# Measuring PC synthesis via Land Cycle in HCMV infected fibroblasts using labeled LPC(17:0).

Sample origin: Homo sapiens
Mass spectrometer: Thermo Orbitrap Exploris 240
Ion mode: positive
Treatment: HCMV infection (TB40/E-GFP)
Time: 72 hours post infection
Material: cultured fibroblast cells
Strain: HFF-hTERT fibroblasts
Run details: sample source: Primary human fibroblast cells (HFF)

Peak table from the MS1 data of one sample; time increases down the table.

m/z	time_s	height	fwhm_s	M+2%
634.4075	285	2.1e5	15	-
482.4051	285	7.4e4	35	-
325.1586	285	4.6e4	10	-
636.4232	286	2.2e5	20	-
530.2852	286	1.1e5	9	-
367.2842	286	8.7e4	10	-
702.3994	286	7.3e4	14	-
285.2212	286	6.5e4	12	-
684.4441	287	4.4e4	10	-
263.2368	289	9.2e4	12	-
355.2817	289	8.8e4	8	-
661.4913	290	8.4e4	10	-
642.3421	290	6.6e4	28	-
420.3319	290	4.4e4	30	-
302.2453	290	4.4e4	10	-
646.4075	290	4.1e4	11	-
430.3890	291	4.1e4	28	-
710.4598	292	5.1e4	8	-
258.2700	293	6.5e4	5	-
438.2978	293	5.8e4	12	-
698.4597	294	3.3e5	8	8
280.2634	294	2.9e5	10	-
515.3867	294	2.3e5	11	-
662.4388	294	2.1e5	17	-
672.4211	294	5.1e4	12	-
658.5096	294	4.9e4	37	-
531.4076	294	4.5e4	11	-
510.3553	294	1.3e5	11	-
652.4451	294	1.0e5	12	-
672.5251	294	5.2e4	15	-
716.5512	294	5.1e4	7	-
678.4335	294	5.0e4	7	-
638.4023	294	4.1e4	16	-
480.3448	295	8.3e4	17	-
237.2212	295	4.9e4	9	-
390.3133	295	4.6e4	7	-
660.4232	296	8.7e4	12	-
556.3971	296	4.5e4	14	-
628.4990	297	5.9e4	24	-
287.2368	297	5.6e4	13	-
519.2612	297	4.8e4	14	-
482.3605	298	1.4e5	9	-
259.2419	298	1.2e5	11	-
614.4834	298	6.8e4	39	-
492.3237	298	5.8e4	10	-
271.2056	298	4.6e4	7	-
305.2474	299	1.6e5	11	-
513.3528	299	4.6e4	9	-
724.4753	299	2.6e5	7	10
654.4338	299	1.2e5	8	-
700.4572	299	9.4e4	8	-
584.4730	299	7.9e4	19	-
554.1755	299	7.4e4	7	-
548.3709	299	7.1e4	16	-
464.3133	299	6.0e4	6	-
260.2452	299	4.6e4	7	-
481.3482	299	4.2e4	7	-
758.5553	300	9.6e4	7	-
526.4312	300	8.5e4	51	-
371.1012	300	8.3e4	15	-
679.4173	301	8.9e4	6	-
554.3215	301	4.9e4	6	-
511.5197	302	1.8e5	8	-
659.2867	302	1.3e5	6	-
355.0699	302	9.1e4	22	-
570.4573	302	8.3e4	18	-
738.4251	303	3.1e5	6	17
600.5195	303	1.3e5	12	-
500.3944	303	1.2e5	23	-
540.4468	303	8.4e4	11	-
475.2970	303	8.3e4	17	-
724.4096	303	8.2e4	4	-
497.2789	303	7.1e4	11	-
666.4336	303	6.5e4	10	-
601.9409	303	4.4e4	4	-
694.4648	304	8.8e4	9	-
374.3628	304	7.5e4	10	-
496.4207	304	6.9e4	16	-
532.3395	304	5.5e4	11	-
696.3783	304	4.8e4	5	-
574.3864	304	4.1e4	16	-
536.4001	304	2.8e5	14	-
508.3759	304	9.5e4	11	-
257.2607	304	6.5e4	7	-
616.5416	305	5.9e4	11	-
482.3240	306	3.6e5	8	-
674.4386	306	1.2e5	9	-
354.3366	306	1.1e5	7	-
341.2686	306	7.1e4	11	-
668.4493	306	6.8e4	10	-
551.3707	307	1.0e5	12	-
336.3260	307	8.3e4	8	-
560.3343	307	6.4e4	7	-
326.3053	307	6.2e4	7	-
726.4911	307	5.8e4	7	-
730.5665	307	5.1e4	4	-
504.3059	308	2.7e5	7	-
622.4073	308	1.7e5	11	-
526.2879	308	1.3e5	7	-
423.2696	308	8.4e4	7	-
537.4031	308	6.1e4	11	-
452.3945	308	5.0e4	21	-
331.2842	308	4.1e5	7	-
483.3274	308	1.0e5	7	-
257.2475	308	9.0e4	7	-
239.2369	308	8.3e4	7	-
686.5407	308	4.9e4	6	-
492.4262	308	4.4e4	11	-
546.3528	309	2.7e5	9	-
397.3312	309	2.3e5	13	-
370.3032	309	2.1e5	14	-
379.2626	309	1.6e5	7	-
401.2445	309	1.3e5	7	-
268.2634	309	6.4e4	7	-
369.2401	309	6.2e4	7	-
513.4146	309	6.1e4	5	-
434.3393	309	5.3e4	14	-
537.5352	310	1.7e5	7	-
572.4883	310	1.0e5	7	-
266.2558	310	7.1e4	7	-
420.3448	310	6.4e4	15	-
357.2806	310	6.1e4	7	-
692.4490	310	5.5e4	10	-
601.5230	310	5.2e4	12	-
373.3107	310	5.2e4	7	-
520.3631	310	5.1e4	12	-
400.2482	310	4.8e4	7	-
378.2663	310	4.7e4	7	-
612.5194	310	4.7e4	11	-
603.3842	310	4.3e4	11	-
374.3072	311	1.5e5	7	-
565.5664	311	1.4e5	6	-
506.3603	311	8.2e4	9	-
302.3052	311	4.5e4	12	-
285.2211	311	4.5e4	7	-
504.4048	311	4.3e4	12	-
212.2009	311	4.1e4	6	-
304.2610	312	4.8e5	7	-
247.2420	312	1.1e5	7	-
563.5507	312	9.6e4	6	-
752.5062	312	7.4e4	8	-
613.1807	312	5.7e4	5	-
642.5148	312	5.2e4	8	-
265.2525	313	2.8e5	7	-
680.4490	313	1.9e5	7	-
702.4699	313	1.0e5	12	-
682.4651	313	9.7e4	7	-
396.3473	313	4.1e4	10	-
622.5149	313	7.6e4	25	-
598.4886	313	6.3e4	7	-
704.5147	313	4.4e4	30	-
343.1692	315	5.7e4	10	-
554.4625	315	4.7e4	10	-
704.4856	316	2.5e5	12	-
550.3866	316	1.6e5	9	-
703.5379	316	6.8e4	12	-
660.4682	316	5.2e4	3	-
726.4909	317	6.9e4	7	-
258.2702	317	1.2e5	11	-
374.2901	317	4.7e4	6	-
725.5202	317	4.3e4	6	-
703.5071	318	5.0e4	5	-
510.4363	318	4.9e4	5	-
257.2608	318	4.5e4	5	-
413.3237	319	5.0e5	7	-
391.3418	319	2.3e5	6	-
706.4648	319	1.1e5	8	-
714.4700	319	7.0e4	12	-
408.3684	319	5.9e4	7	-
696.4804	320	4.7e5	7	10
678.4698	320	4.4e5	9	8
664.4545	320	2.7e5	9	-
258.2700	320	1.2e5	3	-
681.4940	320	1.2e5	4	-
273.0909	320	6.8e4	16	-
659.4812	321	1.1e5	5	-
466.3292	321	8.7e4	7	-
439.3203	321	7.4e4	7	-
383.3132	321	5.9e4	6	-
674.4835	322	6.3e4	4	-
628.1944	322	1.8e5	5	35
487.4469	322	1.6e5	5	-
637.4680	322	1.2e5	4	-
429.0887	322	6.1e4	7	-
488.3111	322	5.6e4	7	-
327.2892	323	4.8e4	7	-
408.3086	323	4.2e4	4	-
615.4549	324	1.3e5	4	-
367.2817	324	6.1e4	9	-
606.4681	324	4.7e4	3	-
722.4960	325	2.9e5	7	11
593.4420	325	1.6e5	4	-
483.3468	325	1.3e5	31	-
439.3393	325	9.3e4	7	-
419.2369	325	9.3e4	6	-
420.2401	325	5.4e4	4	-
417.3573	325	5.1e4	6	-
383.3307	325	4.7e4	6	-
398.3628	326	2.5e5	23	-
270.2790	326	1.8e5	6	-
